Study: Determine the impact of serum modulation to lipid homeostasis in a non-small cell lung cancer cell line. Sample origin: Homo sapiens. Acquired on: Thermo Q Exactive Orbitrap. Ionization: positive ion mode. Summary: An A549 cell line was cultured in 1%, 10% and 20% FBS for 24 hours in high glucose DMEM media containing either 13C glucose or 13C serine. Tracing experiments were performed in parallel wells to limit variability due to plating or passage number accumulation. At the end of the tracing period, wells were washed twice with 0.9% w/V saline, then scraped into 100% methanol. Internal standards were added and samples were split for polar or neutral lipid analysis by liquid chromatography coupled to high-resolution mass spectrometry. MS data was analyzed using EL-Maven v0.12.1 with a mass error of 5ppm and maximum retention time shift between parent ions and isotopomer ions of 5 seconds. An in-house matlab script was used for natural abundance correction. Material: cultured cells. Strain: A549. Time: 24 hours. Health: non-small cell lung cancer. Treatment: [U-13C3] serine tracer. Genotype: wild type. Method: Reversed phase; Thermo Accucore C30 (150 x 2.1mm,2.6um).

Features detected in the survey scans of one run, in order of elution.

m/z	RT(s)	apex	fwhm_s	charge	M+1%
269.138	143	1.8e5	18	-	-
329.136	143	1.7e5	26	-	-
467.204	143	1.7e5	32	-	-
301.104	143	1.7e5	29	-	-
408.259	143	1.6e5	37	-	-
548.306	143	1.6e5	36	-	-
265.143	143	1.6e5	19	-	-
328.211	143	1.4e5	27	-	-
481.277	143	1.3e5	15	-	-
357.167	143	1.2e5	24	-	-
459.256	143	1.1e5	4	-	-
442.191	143	1.0e5	21	-	-
263.164	143	9.9e4	23	-	-
472.253	143	9.9e4	6	-	-
434.274	143	3.8e5	44	-	-
364.232	143	3.3e5	38	-	-
369.167	143	2.4e5	31	-	-
322.185	143	2.4e5	31	-	-
283.154	143	2.3e5	21	-	-
255.159	143	2.3e5	32	-	-
372.238	143	2.2e5	31	-	-
311.183	143	2.2e5	16	-	-
343.151	143	1.8e5	29	-	-
430.279	143	1.6e5	49	-	-
393.167	143	1.3e5	21	-	-
428.264	143	1.3e5	29	-	-
416.176	143	1.1e5	19	-	-
219.138	143	1.0e5	21	-	-
326.165	143	9.8e4	3	-	-
480.280	143	9.8e4	20	-	-
520.311	144	1.7e5	47	-	-
439.209	144	1.6e5	38	-	-
431.204	144	1.2e5	22	-	-
501.266	144	1.1e5	2	-	-
615.403	144	1.7e5	28	-	-
459.198	144	1.7e5	33	-	-
358.134	144	1.5e5	23	-	-
313.201	144	1.3e5	33	-	-
495.199	144	1.2e5	18	-	-
518.332	144	1.2e5	40	-	-
421.162	144	1.0e5	17	-	-
393.231	144	9.8e4	6	-	-
411.177	145	3.0e5	32	-	-
373.162	145	2.9e5	28	-	-
311.125	145	2.6e5	28	-	-
329.195	145	1.8e5	36	-	-
472.290	145	1.7e5	43	-	-
295.190	145	1.6e5	37	-	-
399.236	145	1.5e5	35	-	-
443.167	145	1.3e5	28	-	-
399.177	146	4.8e5	30	-	-
363.220	146	3.5e5	32	-	-
499.230	146	1.9e5	34	-	-
483.199	146	1.9e5	30	-	-
478.300	146	1.7e5	44	-	-
485.214	146	1.5e5	35	-	-
344.243	146	1.5e5	41	-	-
395.183	146	1.4e5	29	-	-
249.148	146	1.4e5	28	-	-
347.225	146	1.3e5	26	-	-
383.242	146	1.1e5	36	-	-
465.188	146	1.1e5	15	-	-
476.285	146	4.9e5	47	-	-
436.254	146	4.3e5	35	-	-
367.151	146	4.1e5	29	-	-
381.167	146	3.2e5	34	-	-
378.248	146	3.1e5	42	-	-
348.238	146	2.0e5	41	-	-
515.225	146	1.9e5	35	-	-
457.219	146	1.8e5	29	-	-
469.219	146	1.5e5	30	-	-
253.180	146	1.3e5	34	-	-
394.243	147	3.8e5	35	-	-
471.199	147	3.3e5	35	-	-
425.193	147	2.6e5	33	-	-
311.185	147	2.6e5	28	-	-
429.188	147	2.5e5	33	-	-
374.253	147	2.2e5	39	-	-
458.274	147	1.7e5	38	-	-
508.311	147	1.7e5	38	-	-
342.227	147	1.4e5	34	-	-
401.193	147	1.0e5	20	-	-
406.243	147	4.7e5	44	-	-
404.264	147	4.0e5	47	-	-
439.172	147	3.4e5	32	-	-
228.196	147	2.4e5	33	-	-
383.182	147	1.8e5	28	-	-
443.204	147	1.8e5	34	-	-
527.225	147	1.6e5	33	-	-
339.156	147	1.3e5	21	-	-
271.190	147	1.1e5	29	-	-
486.305	147	1.1e5	22	-	-
420.259	148	5.6e5	40	-	-
318.227	148	1.6e5	36	-	-
237.148	148	1.3e5	41	-	-
555.256	148	1.2e5	22	-	-
407.240	148	9.8e4	7	-	-
457.183	148	4.4e5	31	-	-
337.199	148	1.6e5	17	-	-
504.316	148	1.3e5	47	-	-
415.172	149	5.9e5	30	-	-
379.215	149	2.9e5	37	-	-
323.184	149	1.7e5	16	-	-
330.227	149	1.6e5	35	-	-
267.159	149	1.6e5	18	-	-
365.172	149	9.5e4	21	-	-
661.245	149	9.2e4	5	-	-
441.188	150	5.5e5	33	-	-
325.200	150	2.7e5	43	-	-
534.327	150	1.7e5	48	-	-
422.274	150	1.1e5	37	-	-
427.209	150	1.1e5	26	-	-
490.301	150	3.2e5	39	-	-
481.219	150	1.5e5	33	-	-
331.190	150	1.4e5	31	-	-
513.246	150	1.3e5	27	-	-
486.269	150	1.0e5	4	-	-
297.206	150	9.5e4	32	-	-
497.214	151	2.3e5	36	-	-
418.279	151	2.3e5	46	-	-
513.209	151	2.0e5	40	-	-
473.178	151	1.8e5	33	-	-
413.193	151	1.8e5	33	-	-
283.190	151	1.2e5	29	-	-
309.146	151	9.9e4	14	-	-
492.280	151	4.1e5	53	-	-
413.120	151	3.2e5	42	-	-
423.177	151	2.6e5	32	-	-
474.306	151	1.8e5	54	-	-
483.235	151	1.3e5	22	-	-
351.156	151	1.2e5	25	-	-
377.262	151	1.1e5	24	-	-
353.172	151	9.9e4	26	-	-
407.183	151	9.9e4	26	-	-
495.235	151	9.5e4	19	-	-
462.306	152	1.1e5	47	-	-
400.144	153	2.0e5	35	-	-
444.295	153	1.2e5	44	-	-
393.285	154	2.8e5	33	-	-
448.290	154	1.8e5	52	-	-
386.253	154	2.0e5	43	-	-
400.269	154	1.3e5	42	-	-
402.285	155	1.2e5	49	-	-
327.216	155	1.1e5	33	-	-
253.143	156	1.2e5	11	-	-
341.232	156	9.8e4	30	-	-
392.264	156	1.4e5	41	-	-
237.185	156	9.9e4	34	-	-
332.243	157	1.3e5	46	-	-
376.259	158	5.3e5	35	-	-
516.316	158	1.4e5	50	-	-
458.311	159	9.4e4	41	-	-
309.206	160	1.1e5	46	-	-
432.295	160	1.1e5	46	-	-
388.269	162	1.6e5	47	-	-
286.293	165	1.1e5	30	-	-
295.227	165	1.2e5	50	-	-
285.290	169	6.0e5	37	-	-
230.248	170	3.5e5	38	-	-
240.232	170	3.5e5	37	-	-
313.237	170	9.6e4	47	-	-
301.285	170	2.6e5	36	-	-
306.306	170	1.1e5	42	-	-
343.295	173	3.4e5	36	1	20
297.242	183	1.1e5	59	-	-
279.232	184	1.1e5	56	-	-
267.172	215	6.1e5	42	-	-
372.311	216	1.4e5	49	-	-
313.321	216	1.3e5	38	-	-
399.250	219	1.5e5	50	-	-
371.326	221	3.7e5	41	-	-
329.316	221	1.1e5	48	-	-
315.195	221	1.0e5	44	-	-
268.263	225	2.2e5	41	-	-
468.308	232	2.1e5	39	-	-
334.337	238	9.9e4	51	-	-
247.227	248	1.8e5	43	-	-
264.253	253	1.3e5	44	1	14
494.324	255	3.7e5	47	-	-
522.319	260	1.2e5	43	-	-
289.323	268	3.3e5	41	-	-
544.340	268	3.0e5	44	-	-
307.333	268	2.2e5	41	1	19
502.293	270	5.1e5	42	-	-
282.279	271	1.1e5	41	-	-
503.296	274	1.3e5	42	-	-
520.340	278	1.3e5	47	-	-
572.333	280	2.3e5	44	-	-
482.324	283	1.5e5	46	-	-
353.130	284	1.2e5	45	-	-
389.268	285	1.1e5	48	-	-
570.353	286	1.4e5	44	-	-
332.201	287	1.6e5	40	-	-
488.359	287	3.1e5	43	-	-
360.232	287	1.4e5	42	1	26
531.291	288	1.9e5	43	1	34
330.336	291	1.0e5	39	-	-
530.288	292	7.3e5	45	-	-
309.349	301	2.2e5	42	1	21
445.308	301	1.5e5	44	-	-
311.294	325	9.5e4	64	-	-
546.355	330	1.1e5	58	-	-
400.342	331	2.3e5	51	-	-
498.345	357	2.6e5	48	-	-
426.357	361	1.1e5	53	-	-
518.322	363	2.7e5	45	-	-
524.334	366	2.0e5	46	-	-
512.416	368	9.5e4	59	-	-
468.389	372	9.8e4	55	-	-
480.308	376	1.1e5	57	-	-
360.362	380	5.9e5	55	-	-
524.361	383	1.1e5	54	-	-
424.363	384	1.1e5	55	-	-
361.365	387	1.4e5	50	1	13
380.337	388	1.4e5	48	-	-
319.284	391	1.8e5	56	-	-
363.310	391	1.0e5	47	-	-
523.359	395	6.6e5	54	-	-
550.350	396	3.9e5	48	-	-
336.310	397	2.6e5	57	-	-
551.354	398	1.2e5	47	1	21
292.284	403	2.4e5	43	-	-
275.258	405	2.3e5	49	-	-
297.239	408	9.6e4	40	-	-
508.303	419	1.5e5	42	1	28
504.334	421	1.2e5	47	-	-
480.345	432	1.7e5	40	-	-
482.360	444	2.2e5	40	-	-
510.355	460	4.0e5	49	1	24
330.246	463	2.9e5	40	-	-
358.367	467	1.8e5	48	-	-
508.376	477	9.4e4	38	1	31
473.339	482	4.4e5	39	-	-
428.373	524	2.0e5	36	1	27
430.388	532	2.0e5	41	-	-
353.341	537	1.6e5	37	1	25
270.315	544	5.3e5	34	1	18
650.438	560	4.0e5	47	1	35
676.454	569	1.6e5	43	-	-
547.356	572	1.4e5	30	1	21
526.376	575	5.8e5	33	-	-
546.353	578	5.4e5	32	-	-
550.386	589	2.1e5	33	-	-
482.324	593	1.3e5	30	-	-
311.294	607	1.3e5	46	-	-
320.315	626	1.2e5	26	-	-
532.366	639	9.6e4	26	1	29
628.194	645	2.3e5	36	-	-
408.308	657	7.8e5	25	1	20
226.180	657	4.0e5	25	-	-
228.196	657	3.9e5	28	1	13
209.153	657	2.5e5	24	-	-
431.384	658	7.7e5	25	-	-
244.190	658	4.2e5	27	1	13
424.282	658	3.1e5	24	-	-
386.326	658	2.3e5	24	1	20
250.177	658	1.5e5	25	-	-
432.387	660	1.7e5	25	-	-
508.376	660	1.8e5	29	-	-
473.281	664	1.3e5	23	-	-
510.392	676	1.5e5	25	1	30
466.329	683	1.2e5	23	1	26
538.387	689	2.3e5	25	-	-
358.277	697	1.9e5	28	1	25
298.310	703	1.5e5	19	-	-
284.294	706	8.2e5	19	1	16
250.177	706	1.5e5	22	-	-
209.153	706	1.5e5	20	-	-
226.180	707	2.3e5	20	1	14
432.387	707	1.7e5	19	-	-
501.371	707	4.1e5	19	1	27
408.308	708	6.4e5	20	-	-
386.326	708	2.6e5	19	-	-
229.199	709	1.0e5	18	-	-
424.282	710	2.6e5	22	-	-
431.384	710	7.0e5	20	-	-
244.190	711	7.0e5	21	1	13
228.195	712	7.7e5	21	-	-
409.311	712	1.4e5	21	-	-
523.299	715	3.2e5	20	1	38
540.325	715	1.0e5	20	-	-
328.320	720	1.1e5	22	-	-
297.278	727	1.7e5	19	1	18
379.281	728	9.5e4	17	1	23
395.388	738	3.2e5	17	-	-
412.414	739	1.6e5	17	-	-
295.299	745	1.6e5	16	-	-
678.470	746	1.6e5	19	1	36
417.227	749	5.2e5	330	-	-
284.294	751	1.5e5	18	-	-
379.318	752	1.0e5	16	1	26
298.310	755	1.2e5	17	-	-
393.297	756	1.4e5	52	-	-
311.313	761	9.8e4	15	-	-
447.380	762	9.5e4	13	-	-
310.310	763	5.4e5	14	-	-
629.195	765	3.7e5	139	-	-
628.194	767	8.4e5	138	-	-
630.191	767	2.3e5	131	-	-
445.119	771	2.1e5	307	-	-
631.192	771	1.0e5	77	-	-
547.360	773	1.7e5	20	-	-
492.403	774	1.5e5	13	1	41
490.388	774	1.1e5	16	-	-
394.292	774	1.5e5	12	-	-
465.429	774	1.4e5	19	-	-
435.321	774	1.4e5	16	-	-
464.372	774	1.3e5	16	-	-
1188.862	774	1.3e5	8	1	70
280.162	774	9.9e4	14	-	-
578.436	774	9.2e4	15	-	-
826.618	775	4.6e5	12	1	57
1193.818	775	4.1e5	9	1	82
431.237	775	3.0e5	17	-	-
408.310	775	1.8e5	11	1	34
449.336	775	1.3e5	16	-	-
482.456	776	1.4e5	17	-	-
552.402	777	4.3e5	16	1	32
279.158	777	6.1e5	16	-	-
415.272	777	5.9e5	17	-	-
422.325	777	1.9e5	17	-	-
450.357	777	1.1e5	17	-	-
675.507	777	1.0e5	141	-	-
251.127	777	9.2e4	14	-	-
522.204	779	1.2e5	114	-	-
554.176	780	5.0e5	479	-	-
298.310	784	3.4e5	16	-	-
341.305	787	1.3e5	51	1	21
388.342	788	3.4e5	22	-	-
371.315	788	5.8e5	164	1	23
311.294	788	3.2e5	13	1	22
393.297	791	3.6e5	17	1	23
336.326	793	6.5e5	14	1	23
319.299	793	9.9e4	12	1	24
358.308	793	1.0e5	13	-	-
369.351	796	1.2e5	11	-	-
312.326	797	3.6e5	13	1	22
401.341	814	1.3e5	13	1	36
538.145	815	1.8e5	112	-	-
313.321	820	2.9e5	11	1	19
312.326	820	2.0e5	14	1	19
703.213	825	5.8e5	51	-	-
540.498	828	1.1e5	27	-	-
549.416	830	9.3e4	60	2	56
704.211	832	4.0e5	40	-	-
705.211	834	1.6e5	50	-	-
536.407	836	9.7e4	16	-	-
726.506	837	2.3e5	13	1	40
441.334	840	1.5e5	10	-	-
749.543	845	1.8e5	11	-	-
538.423	846	1.7e5	13	-	-
494.360	849	2.3e5	11	-	-
407.349	851	1.1e5	10	1	31
460.414	854	1.5e5	9	-	-
435.419	855	1.2e5	11	1	29
342.336	856	1.3e5	94	-	-
299.313	857	2.3e5	11	-	-
597.222	859	9.9e4	48	1	49
334.307	861	3.8e5	9	1	20
357.383	861	2.5e5	9	1	26
623.644	861	1.7e5	7	1	42
574.253	862	6.4e5	2	1	16
596.222	862	2.0e5	50	-	-
590.228	862	1.8e5	2	-	-
338.253	862	1.5e5	468	-	-
459.416	863	1.1e5	10	1	28
454.461	864	3.3e5	9	1	29
437.435	865	4.8e5	9	1	29
749.543	865	3.5e5	10	1	42
369.428	865	2.2e5	77	-	-
652.490	870	2.3e5	12	1	42
752.521	877	2.0e5	9	1	43
484.472	877	1.9e5	10	1	32
489.427	877	1.8e5	10	-	-
467.445	878	1.1e5	9	1	30
524.503	882	2.2e5	11	-	-
507.477	882	1.8e5	9	-	-
338.180	883	1.3e5	442	-	-
678.506	884	6.0e5	25	1	34
623.385	886	2.8e5	6	1	38
640.412	886	1.6e5	8	1	43
248.058	888	1.3e5	350	-	-
373.097	888	1.2e5	358	-	-
356.068	888	1.3e5	199	-	-
647.511	889	1.5e5	10	1	38
552.196	889	1.4e5	41	-	-
776.295	890	6.3e5	8	1	33
746.519	890	1.0e5	111	-	-
376.297	891	5.9e5	10	1	22
758.285	891	5.3e5	8	1	37
798.277	891	3.4e5	8	1	30
268.263	891	1.9e5	8	-	-
282.278	891	1.4e5	10	-	-
780.229	891	1.1e5	15	1	47
612.163	891	5.4e5	46	1	47
1034.990	891	2.4e5	6	1	58
793.322	891	2.1e5	7	1	32
1113.628	891	1.5e5	6	1	58
722.532	891	1.4e5	9	1	37
254.247	891	1.3e5	8	-	-
